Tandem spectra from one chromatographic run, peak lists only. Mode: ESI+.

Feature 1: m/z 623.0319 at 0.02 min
331.938, int 10 / 393.962, int 14 / 413.968, int 11 / 415.961, int 12 / 455.981, int 15 / 475.988, int 18 / 477.983, int 33 / 540.003, int 85 / 558.014, int 29 / 623.031, int 100

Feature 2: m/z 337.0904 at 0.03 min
98.929, int 17 / 101.904, int 10 / 116.944, int 11 / 138.029, int 10 / 154.965, int 8 / 195.059, int 100 / 196.061, int 10 / 256.945, int 11 / 292.968, int 18 / 337.089, int 12

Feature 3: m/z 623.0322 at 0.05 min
393.960, int 13 / 413.967, int 8 / 415.962, int 11 / 455.981, int 12 / 475.986, int 17 / 477.983, int 28 / 540.002, int 85 / 541.006, int 7 / 558.013, int 29 / 623.032, int 100

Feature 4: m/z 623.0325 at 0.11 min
393.959, int 15 / 413.967, int 9 / 415.962, int 12 / 455.980, int 15 / 475.989, int 16 / 477.983, int 31 / 540.002, int 86 / 541.007, int 9 / 558.014, int 30 / 623.031, int 100

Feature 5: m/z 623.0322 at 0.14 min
393.959, int 16 / 413.968, int 11 / 415.962, int 10 / 455.981, int 15 / 475.986, int 18 / 477.982, int 28 / 540.003, int 82 / 541.006, int 7 / 558.014, int 30 / 623.032, int 100

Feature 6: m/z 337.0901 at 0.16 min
98.931, int 23 / 101.904, int 10 / 116.941, int 9 / 138.029, int 18 / 162.984, int 14 / 195.060, int 100 / 196.059, int 10 / 274.955, int 13 / 292.967, int 10 / 337.091, int 13

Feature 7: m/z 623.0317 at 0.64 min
331.938, int 9 / 393.959, int 15 / 413.967, int 12 / 415.962, int 12 / 455.980, int 16 / 475.986, int 17 / 477.983, int 35 / 540.003, int 85 / 558.014, int 31 / 623.031, int 100

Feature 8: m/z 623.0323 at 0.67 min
393.961, int 16 / 413.967, int 12 / 415.963, int 10 / 455.979, int 14 / 475.986, int 14 / 477.983, int 30 / 540.002, int 85 / 541.005, int 8 / 558.015, int 28 / 623.032, int 100

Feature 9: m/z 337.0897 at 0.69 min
98.930, int 14 / 101.908, int 9 / 116.945, int 14 / 138.030, int 12 / 195.058, int 100 / 196.060, int 6 / 274.954, int 19 / 292.965, int 15 / 313.086, int 6 / 337.089, int 19

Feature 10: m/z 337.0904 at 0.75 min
98.928, int 11 / 116.944, int 12 / 138.028, int 36 / 195.059, int 100 / 196.063, int 10 / 254.001, int 7 / 256.942, int 11 / 274.954, int 9 / 292.968, int 10 / 297.059, int 8

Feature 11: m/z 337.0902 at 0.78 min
98.929, int 14 / 101.904, int 17 / 138.029, int 15 / 194.966, int 9 / 195.059, int 100 / 196.060, int 12 / 274.953, int 8 / 287.046, int 9 / 292.965, int 10 / 313.085, int 8

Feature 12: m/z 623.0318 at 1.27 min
393.960, int 16 / 413.967, int 8 / 415.963, int 12 / 455.980, int 14 / 475.988, int 18 / 477.983, int 30 / 540.003, int 87 / 541.005, int 8 / 558.013, int 27 / 623.032, int 100

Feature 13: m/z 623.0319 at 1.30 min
393.960, int 17 / 413.966, int 11 / 415.963, int 12 / 455.980, int 15 / 475.988, int 18 / 477.982, int 35 / 540.002, int 90 / 541.006, int 11 / 558.015, int 30 / 623.032, int 100

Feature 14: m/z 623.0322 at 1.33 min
393.960, int 15 / 413.966, int 10 / 415.963, int 12 / 455.980, int 15 / 475.987, int 18 / 477.984, int 36 / 540.003, int 81 / 541.006, int 9 / 558.013, int 29 / 623.032, int 100

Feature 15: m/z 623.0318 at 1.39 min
393.961, int 14 / 413.967, int 11 / 415.964, int 11 / 455.981, int 13 / 475.986, int 15 / 477.983, int 30 / 540.002, int 81 / 541.005, int 9 / 558.012, int 26 / 623.032, int 100

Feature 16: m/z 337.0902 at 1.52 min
98.929, int 19 / 101.904, int 7 / 138.031, int 7 / 195.059, int 100 / 196.059, int 9 / 257.044, int 8 / 274.958, int 12 / 292.969, int 10 / 313.096, int 8 / 337.093, int 20

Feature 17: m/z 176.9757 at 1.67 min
98.930, int 100 / 107.932, int 16 / 108.004, int 17 / 111.013, int 31 / 116.944, int 29 / 133.014, int 23 / 144.000, int 16 / 144.989, int 14 / 149.044, int 26 / 157.980, int 14

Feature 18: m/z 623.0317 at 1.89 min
331.939, int 9 / 393.961, int 16 / 413.966, int 10 / 415.963, int 11 / 455.981, int 14 / 475.987, int 16 / 477.983, int 32 / 540.003, int 82 / 558.016, int 29 / 623.033, int 100

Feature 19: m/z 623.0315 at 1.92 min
393.960, int 17 / 413.967, int 11 / 415.964, int 11 / 455.981, int 14 / 475.987, int 16 / 477.984, int 32 / 540.002, int 86 / 541.005, int 10 / 558.015, int 29 / 623.032, int 100

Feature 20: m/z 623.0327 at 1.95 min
393.960, int 15 / 413.967, int 12 / 415.964, int 13 / 455.980, int 17 / 475.986, int 17 / 477.982, int 32 / 540.002, int 88 / 541.005, int 9 / 558.014, int 29 / 623.033, int 100

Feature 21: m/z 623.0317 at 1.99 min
393.960, int 17 / 413.967, int 11 / 415.964, int 12 / 455.979, int 18 / 475.987, int 16 / 477.982, int 34 / 540.003, int 88 / 541.005, int 8 / 558.013, int 32 / 623.032, int 100

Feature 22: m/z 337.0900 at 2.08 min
98.930, int 30 / 101.904, int 12 / 138.027, int 26 / 155.949, int 9 / 195.059, int 100 / 274.958, int 13 / 287.047, int 9 / 292.963, int 13 / 297.061, int 11 / 337.090, int 13

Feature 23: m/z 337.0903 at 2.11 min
98.931, int 9 / 101.906, int 15 / 116.945, int 10 / 119.919, int 10 / 138.029, int 20 / 162.987, int 14 / 195.058, int 100 / 196.061, int 10 / 292.967, int 11 / 337.091, int 14

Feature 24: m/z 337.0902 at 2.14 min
98.929, int 12 / 116.945, int 10 / 138.027, int 19 / 195.058, int 100 / 196.059, int 10 / 233.013, int 8 / 252.947, int 9 / 292.966, int 11 / 295.073, int 8 / 337.092, int 9

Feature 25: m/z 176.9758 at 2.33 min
91.007, int 25 / 98.929, int 100 / 108.001, int 78 / 111.013, int 66 / 116.945, int 60 / 134.023, int 30 / 139.965, int 41 / 149.045, int 45 / 157.978, int 33 / 160.043, int 31

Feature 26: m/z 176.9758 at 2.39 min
91.006, int 33 / 98.931, int 81 / 107.932, int 67 / 108.001, int 34 / 111.013, int 100 / 115.986, int 40 / 116.944, int 45 / 139.964, int 43 / 148.039, int 34 / 149.044, int 39

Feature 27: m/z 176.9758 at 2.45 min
98.930, int 99 / 107.933, int 34 / 108.001, int 41 / 111.012, int 100 / 116.945, int 78 / 133.015, int 37 / 146.024, int 32 / 148.039, int 35 / 153.008, int 38 / 157.977, int 40

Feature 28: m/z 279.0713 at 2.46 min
98.930, int 100 / 108.001, int 43 / 116.944, int 71 / 124.046, int 73 / 134.959, int 18 / 155.977, int 34 / 186.004, int 19 / 195.059, int 34 / 204.018, int 35 / 213.086, int 15

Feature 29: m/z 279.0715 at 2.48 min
92.002, int 15 / 98.930, int 33 / 108.001, int 66 / 116.944, int 21 / 122.031, int 12 / 124.047, int 100 / 155.978, int 38 / 186.004, int 21 / 204.017, int 61 / 213.087, int 12

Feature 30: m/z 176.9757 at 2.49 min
98.930, int 100 / 107.933, int 49 / 110.026, int 42 / 111.012, int 70 / 132.045, int 36 / 139.965, int 50 / 143.958, int 35 / 144.002, int 53 / 148.039, int 54 / 149.047, int 55

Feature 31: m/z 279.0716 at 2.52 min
92.002, int 19 / 98.930, int 19 / 108.001, int 70 / 109.005, int 9 / 124.047, int 100 / 155.977, int 51 / 186.003, int 18 / 204.017, int 63 / 213.088, int 15 / 279.071, int 12

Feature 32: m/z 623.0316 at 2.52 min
393.959, int 16 / 413.965, int 11 / 415.963, int 12 / 455.980, int 14 / 475.989, int 18 / 477.983, int 31 / 540.003, int 84 / 541.004, int 9 / 558.015, int 26 / 623.032, int 100

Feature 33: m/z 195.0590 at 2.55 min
83.011, int 7 / 108.997, int 4 / 110.028, int 25 / 123.002, int 14 / 138.029, int 100 / 139.031, int 7 / 195.059, int 29

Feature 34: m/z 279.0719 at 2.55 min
92.002, int 17 / 98.930, int 12 / 108.001, int 54 / 116.944, int 7 / 124.047, int 100 / 155.977, int 46 / 186.003, int 18 / 204.016, int 44 / 213.087, int 21 / 279.071, int 11

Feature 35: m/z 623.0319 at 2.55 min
331.938, int 9 / 393.959, int 16 / 413.967, int 9 / 415.962, int 11 / 455.981, int 13 / 475.988, int 15 / 477.982, int 36 / 540.003, int 83 / 558.014, int 29 / 623.032, int 100

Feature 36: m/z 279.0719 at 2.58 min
92.003, int 19 / 98.930, int 9 / 108.001, int 57 / 122.030, int 10 / 124.047, int 100 / 155.977, int 45 / 186.004, int 17 / 204.016, int 48 / 213.087, int 20 / 279.073, int 11

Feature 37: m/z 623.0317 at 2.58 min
393.959, int 15 / 413.967, int 9 / 415.962, int 9 / 455.978, int 13 / 475.988, int 15 / 477.982, int 30 / 540.003, int 82 / 541.004, int 9 / 558.016, int 25 / 623.032, int 100

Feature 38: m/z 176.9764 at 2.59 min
98.929, int 71 / 107.933, int 24 / 108.001, int 37 / 111.013, int 100 / 116.944, int 26 / 133.013, int 34 / 137.023, int 20 / 139.966, int 21 / 149.045, int 34 / 162.018, int 22

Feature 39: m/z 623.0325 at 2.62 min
331.940, int 10 / 393.958, int 14 / 413.967, int 11 / 415.962, int 9 / 455.977, int 12 / 475.989, int 18 / 477.982, int 31 / 540.002, int 80 / 558.014, int 28 / 623.032, int 100

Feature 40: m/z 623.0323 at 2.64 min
393.960, int 15 / 413.966, int 10 / 415.963, int 10 / 455.979, int 15 / 475.987, int 18 / 477.983, int 27 / 540.003, int 87 / 541.006, int 7 / 558.014, int 28 / 623.032, int 100

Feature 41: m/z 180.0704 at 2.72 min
98.930, int 100 / 107.931, int 100 / 111.012, int 79 / 116.943, int 53 / 125.947, int 60 / 134.958, int 50 / 139.965, int 65 / 149.046, int 47 / 157.978, int 62 / 180.071, int 48

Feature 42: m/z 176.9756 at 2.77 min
98.927, int 43 / 107.932, int 45 / 108.003, int 35 / 111.012, int 100 / 116.945, int 40 / 125.946, int 37 / 133.015, int 51 / 139.963, int 51 / 149.045, int 48 / 157.977, int 38

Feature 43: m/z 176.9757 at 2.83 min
98.930, int 100 / 107.933, int 80 / 108.000, int 37 / 111.012, int 85 / 116.943, int 35 / 133.013, int 43 / 139.965, int 33 / 147.030, int 34 / 149.047, int 41 / 157.979, int 30

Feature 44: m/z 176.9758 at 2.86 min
98.930, int 76 / 107.933, int 58 / 111.014, int 100 / 116.945, int 48 / 125.945, int 45 / 133.017, int 45 / 139.965, int 37 / 143.999, int 47 / 146.023, int 40 / 149.047, int 66

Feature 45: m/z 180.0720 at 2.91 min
91.006, int 28 / 98.929, int 100 / 101.906, int 26 / 107.933, int 47 / 111.012, int 53 / 121.034, int 27 / 125.947, int 38 / 139.964, int 44 / 149.047, int 25 / 157.976, int 35

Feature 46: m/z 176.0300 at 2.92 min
98.931, int 91 / 108.000, int 58 / 111.012, int 65 / 116.945, int 66 / 130.028, int 43 / 133.013, int 49 / 144.001, int 37 / 148.039, int 100 / 153.009, int 54 / 174.061, int 31

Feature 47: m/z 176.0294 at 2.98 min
95.998, int 46 / 98.930, int 78 / 108.001, int 54 / 111.015, int 71 / 116.943, int 43 / 124.994, int 57 / 133.014, int 41 / 139.964, int 42 / 148.039, int 70 / 153.007, int 100

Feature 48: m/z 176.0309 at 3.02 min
95.998, int 63 / 98.930, int 77 / 108.001, int 100 / 111.012, int 50 / 116.944, int 47 / 133.014, int 49 / 144.000, int 58 / 147.031, int 49 / 148.041, int 79 / 153.007, int 70

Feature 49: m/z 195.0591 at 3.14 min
83.011, int 6 / 108.996, int 4 / 110.028, int 25 / 123.002, int 12 / 138.029, int 100 / 139.032, int 5 / 195.059, int 28

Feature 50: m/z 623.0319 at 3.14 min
393.960, int 14 / 413.966, int 12 / 415.963, int 12 / 455.979, int 17 / 475.987, int 13 / 477.984, int 34 / 540.002, int 82 / 541.004, int 9 / 558.013, int 29 / 623.031, int 100

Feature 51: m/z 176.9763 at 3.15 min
98.930, int 32 / 107.931, int 58 / 108.001, int 34 / 111.013, int 100 / 116.944, int 24 / 125.947, int 24 / 133.014, int 56 / 139.965, int 45 / 144.000, int 40 / 149.046, int 49

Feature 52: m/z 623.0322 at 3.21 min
393.960, int 16 / 413.967, int 12 / 415.963, int 11 / 455.979, int 15 / 475.988, int 17 / 477.984, int 33 / 540.002, int 84 / 541.007, int 9 / 558.014, int 29 / 623.033, int 100

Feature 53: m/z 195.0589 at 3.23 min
83.011, int 7 / 108.996, int 4 / 110.028, int 24 / 123.002, int 13 / 138.029, int 100 / 139.031, int 5 / 195.059, int 26

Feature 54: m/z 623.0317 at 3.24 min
331.937, int 9 / 393.961, int 14 / 413.967, int 10 / 415.964, int 10 / 455.979, int 16 / 475.986, int 16 / 477.983, int 35 / 540.003, int 84 / 558.012, int 31 / 623.032, int 100

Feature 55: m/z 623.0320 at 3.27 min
393.959, int 17 / 413.965, int 11 / 415.963, int 12 / 455.980, int 13 / 475.987, int 16 / 477.984, int 32 / 540.002, int 92 / 541.007, int 9 / 558.014, int 30 / 623.032, int 100

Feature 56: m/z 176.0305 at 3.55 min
98.929, int 100 / 107.930, int 33 / 108.002, int 99 / 111.012, int 62 / 133.013, int 49 / 134.021, int 40 / 139.964, int 42 / 148.040, int 36 / 153.005, int 39 / 174.061, int 59

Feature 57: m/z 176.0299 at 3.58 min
95.998, int 26 / 98.930, int 74 / 108.001, int 100 / 111.014, int 53 / 116.946, int 25 / 133.014, int 32 / 134.960, int 28 / 144.000, int 37 / 148.041, int 58 / 174.059, int 37

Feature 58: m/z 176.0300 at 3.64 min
80.984, int 28 / 108.001, int 100 / 111.013, int 29 / 130.027, int 33 / 133.013, int 28 / 144.002, int 34 / 148.041, int 45 / 149.043, int 38 / 160.044, int 31 / 174.059, int 40

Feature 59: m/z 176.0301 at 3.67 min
98.930, int 68 / 107.930, int 32 / 108.000, int 100 / 116.945, int 31 / 133.014, int 62 / 134.957, int 33 / 134.998, int 33 / 143.999, int 33 / 148.039, int 55 / 153.008, int 50

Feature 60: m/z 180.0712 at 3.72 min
80.985, int 36 / 98.929, int 83 / 107.933, int 75 / 111.013, int 100 / 116.945, int 52 / 124.994, int 29 / 135.054, int 29 / 139.966, int 42 / 147.032, int 46 / 149.045, int 70

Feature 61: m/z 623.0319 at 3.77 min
331.938, int 10 / 393.960, int 17 / 415.962, int 12 / 455.979, int 12 / 475.987, int 18 / 477.983, int 34 / 540.003, int 87 / 541.008, int 11 / 558.014, int 26 / 623.032, int 100

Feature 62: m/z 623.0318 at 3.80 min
393.960, int 14 / 413.967, int 15 / 415.963, int 12 / 455.981, int 12 / 475.987, int 20 / 477.984, int 35 / 540.003, int 86 / 541.007, int 9 / 558.014, int 33 / 623.032, int 100

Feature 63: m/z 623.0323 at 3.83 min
331.940, int 7 / 393.959, int 17 / 413.967, int 10 / 415.960, int 13 / 455.980, int 14 / 475.986, int 19 / 477.984, int 30 / 540.003, int 87 / 558.014, int 31 / 623.031, int 100

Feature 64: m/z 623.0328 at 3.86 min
393.960, int 15 / 413.966, int 11 / 415.965, int 11 / 455.980, int 15 / 475.988, int 18 / 477.983, int 34 / 540.003, int 83 / 541.007, int 9 / 558.013, int 29 / 623.033, int 100

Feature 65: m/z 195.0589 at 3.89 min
83.011, int 7 / 108.997, int 4 / 110.028, int 25 / 123.002, int 14 / 138.029, int 100 / 139.031, int 6 / 195.059, int 31

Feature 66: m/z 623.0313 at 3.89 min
393.960, int 16 / 413.968, int 12 / 415.963, int 12 / 455.979, int 17 / 475.988, int 19 / 477.983, int 36 / 540.002, int 86 / 541.006, int 8 / 558.014, int 31 / 623.032, int 100

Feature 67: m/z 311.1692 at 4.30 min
111.002, int 13 / 149.023, int 5 / 153.018, int 31 / 181.018, int 5 / 181.093, int 7 / 191.078, int 21 / 195.060, int 5 / 209.090, int 100 / 210.094, int 14 / 237.088, int 19

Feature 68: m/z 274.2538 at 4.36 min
88.029, int 5 / 102.046, int 6 / 106.043, int 8 / 138.030, int 3 / 160.983, int 4 / 195.060, int 25 / 216.081, int 3 / 234.045, int 3 / 256.243, int 22 / 274.253, int 100

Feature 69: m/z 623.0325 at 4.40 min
393.958, int 17 / 413.966, int 12 / 415.964, int 14 / 455.978, int 14 / 475.987, int 17 / 477.983, int 36 / 540.003, int 89 / 541.004, int 9 / 558.014, int 38 / 623.032, int 100

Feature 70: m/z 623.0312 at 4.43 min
331.939, int 8 / 393.959, int 13 / 413.968, int 9 / 415.965, int 13 / 455.981, int 12 / 475.986, int 17 / 477.982, int 33 / 540.002, int 90 / 558.014, int 26 / 623.032, int 100

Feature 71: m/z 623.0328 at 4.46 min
393.961, int 16 / 413.966, int 9 / 415.963, int 12 / 455.980, int 15 / 475.986, int 20 / 477.983, int 34 / 540.003, int 89 / 541.005, int 9 / 558.014, int 32 / 623.032, int 100

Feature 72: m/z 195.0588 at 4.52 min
83.011, int 6 / 108.996, int 4 / 110.028, int 22 / 123.002, int 13 / 138.029, int 100 / 139.032, int 5 / 195.059, int 29

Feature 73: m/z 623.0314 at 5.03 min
393.957, int 14 / 413.967, int 11 / 415.962, int 13 / 455.981, int 17 / 475.986, int 17 / 477.984, int 35 / 540.002, int 88 / 541.005, int 7 / 558.014, int 32 / 623.031, int 100

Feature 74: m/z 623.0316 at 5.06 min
351.945, int 10 / 393.960, int 18 / 413.967, int 11 / 455.980, int 13 / 475.989, int 13 / 477.982, int 30 / 540.004, int 83 / 541.003, int 11 / 558.012, int 30 / 623.032, int 100

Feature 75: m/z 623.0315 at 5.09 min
331.936, int 10 / 393.960, int 11 / 413.968, int 9 / 415.960, int 11 / 455.981, int 15 / 475.987, int 13 / 477.983, int 31 / 540.002, int 85 / 558.015, int 31 / 623.031, int 100

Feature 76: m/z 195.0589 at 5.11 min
83.011, int 7 / 108.996, int 3 / 110.028, int 23 / 123.002, int 14 / 138.029, int 100 / 139.032, int 5 / 195.059, int 27

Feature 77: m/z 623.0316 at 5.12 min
331.939, int 8 / 393.960, int 15 / 413.967, int 12 / 415.963, int 9 / 455.979, int 15 / 475.989, int 16 / 477.983, int 32 / 540.003, int 79 / 558.012, int 28 / 623.033, int 100

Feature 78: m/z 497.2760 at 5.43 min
134.963, int 6 / 160.985, int 11 / 175.003, int 5 / 184.861, int 5 / 186.964, int 6 / 195.057, int 20 / 305.229, int 5 / 441.212, int 22 / 442.212, int 5 / 497.273, int 100

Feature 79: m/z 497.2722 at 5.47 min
104.949, int 4 / 128.913, int 6 / 134.964, int 11 / 186.964, int 7 / 195.059, int 34 / 441.210, int 24 / 497.273, int 100

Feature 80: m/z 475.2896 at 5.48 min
134.966, int 9 / 195.060, int 17 / 228.959, int 6 / 251.025, int 94 / 307.092, int 100 / 308.097, int 16 / 363.158, int 70 / 364.160, int 23 / 419.234, int 6 / 473.335, int 9

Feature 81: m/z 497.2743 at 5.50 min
120.947, int 7 / 134.966, int 3 / 184.043, int 3 / 186.965, int 6 / 195.060, int 14 / 196.055, int 3 / 441.209, int 25 / 442.212, int 10 / 497.275, int 100

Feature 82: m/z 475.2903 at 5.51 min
134.963, int 7 / 195.057, int 14 / 251.024, int 98 / 252.028, int 6 / 307.091, int 100 / 308.098, int 30 / 363.159, int 73 / 364.161, int 23 / 473.314, int 6 / 473.340, int 6

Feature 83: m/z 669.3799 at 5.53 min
138.028, int 2 / 195.059, int 100 / 196.061, int 11 / 307.092, int 2 / 363.160, int 11 / 364.161, int 2 / 419.227, int 4 / 519.260, int 2

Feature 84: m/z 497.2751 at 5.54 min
134.965, int 2 / 195.058, int 4 / 365.175, int 1 / 385.143, int 1 / 441.210, int 22 / 442.213, int 5 / 497.275, int 100

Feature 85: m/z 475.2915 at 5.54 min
195.058, int 5 / 251.024, int 89 / 252.028, int 12 / 307.092, int 100 / 308.096, int 20 / 309.098, int 6 / 363.159, int 97 / 364.164, int 25 / 419.226, int 12 / 473.338, int 7

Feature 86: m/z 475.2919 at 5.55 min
147.079, int 3 / 251.025, int 93 / 252.028, int 15 / 307.093, int 100 / 308.096, int 21 / 363.160, int 77 / 364.163, int 18 / 365.163, int 3 / 419.226, int 6 / 473.343, int 5

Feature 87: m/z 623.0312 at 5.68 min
331.938, int 10 / 393.958, int 17 / 413.968, int 16 / 455.978, int 12 / 475.988, int 14 / 477.983, int 29 / 540.002, int 86 / 541.004, int 12 / 558.015, int 28 / 623.032, int 100

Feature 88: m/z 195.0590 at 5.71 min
83.011, int 7 / 108.996, int 4 / 110.028, int 25 / 123.002, int 14 / 138.029, int 100 / 139.032, int 6 / 195.059, int 29

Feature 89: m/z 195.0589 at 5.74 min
83.011, int 6 / 108.996, int 3 / 110.028, int 23 / 123.002, int 13 / 138.029, int 100 / 139.032, int 5 / 195.059, int 27

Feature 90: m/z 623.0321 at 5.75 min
393.957, int 14 / 413.968, int 9 / 455.978, int 17 / 475.987, int 17 / 477.982, int 29 / 485.104, int 12 / 540.003, int 100 / 541.007, int 9 / 558.013, int 32 / 623.032, int 82

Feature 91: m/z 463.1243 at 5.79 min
134.965, int 20 / 207.005, int 15 / 223.038, int 57 / 225.017, int 95 / 226.019, int 12 / 281.034, int 14 / 284.990, int 15 / 299.043, int 100 / 300.045, int 23 / 301.042, int 19

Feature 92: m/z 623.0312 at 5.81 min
393.960, int 18 / 413.969, int 8 / 415.962, int 16 / 455.979, int 18 / 475.987, int 20 / 477.983, int 32 / 540.003, int 87 / 541.009, int 8 / 558.013, int 29 / 623.032, int 100

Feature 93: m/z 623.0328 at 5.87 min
331.939, int 16 / 393.959, int 15 / 413.966, int 10 / 415.963, int 13 / 455.979, int 17 / 475.988, int 7 / 477.983, int 35 / 540.003, int 82 / 558.016, int 30 / 623.032, int 100

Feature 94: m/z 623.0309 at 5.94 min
393.963, int 13 / 413.968, int 14 / 415.965, int 20 / 455.980, int 13 / 475.989, int 21 / 477.980, int 30 / 540.003, int 87 / 541.004, int 12 / 558.017, int 29 / 623.034, int 100

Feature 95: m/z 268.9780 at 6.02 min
104.948, int 100 / 186.969, int 11

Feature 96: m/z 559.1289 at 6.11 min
134.968, int 2 / 184.859, int 3 / 186.965, int 2 / 195.058, int 2 / 223.041, int 2 / 225.033, int 2 / 228.959, int 6 / 299.041, int 2 / 301.042, int 2 / 559.129, int 100

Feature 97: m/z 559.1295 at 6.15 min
184.858, int 2 / 195.059, int 1 / 223.039, int 2 / 224.040, int 1 / 225.038, int 2 / 286.988, int 2 / 301.041, int 1 / 357.054, int 3 / 358.059, int 2 / 559.130, int 100

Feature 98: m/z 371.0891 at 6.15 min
72.995, int 18 / 195.061, int 49 / 266.978, int 26 / 268.957, int 31 / 283.016, int 14 / 284.991, int 100 / 285.994, int 14 / 286.989, int 23 / 299.043, int 41 / 300.045, int 14

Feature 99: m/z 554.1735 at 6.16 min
223.038, int 77 / 224.040, int 20 / 225.019, int 45 / 281.030, int 22 / 284.990, int 48 / 299.044, int 83 / 300.044, int 20 / 355.058, int 100 / 356.056, int 34 / 357.055, int 28

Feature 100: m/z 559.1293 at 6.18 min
223.039, int 3 / 224.040, int 2 / 225.020, int 1 / 225.035, int 2 / 284.991, int 2 / 286.988, int 2 / 299.045, int 2 / 301.041, int 3 / 357.055, int 4 / 559.129, int 100

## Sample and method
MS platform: impact HD
Run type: blank
Project: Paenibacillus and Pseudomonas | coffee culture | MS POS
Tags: Coffee, Microbial culture
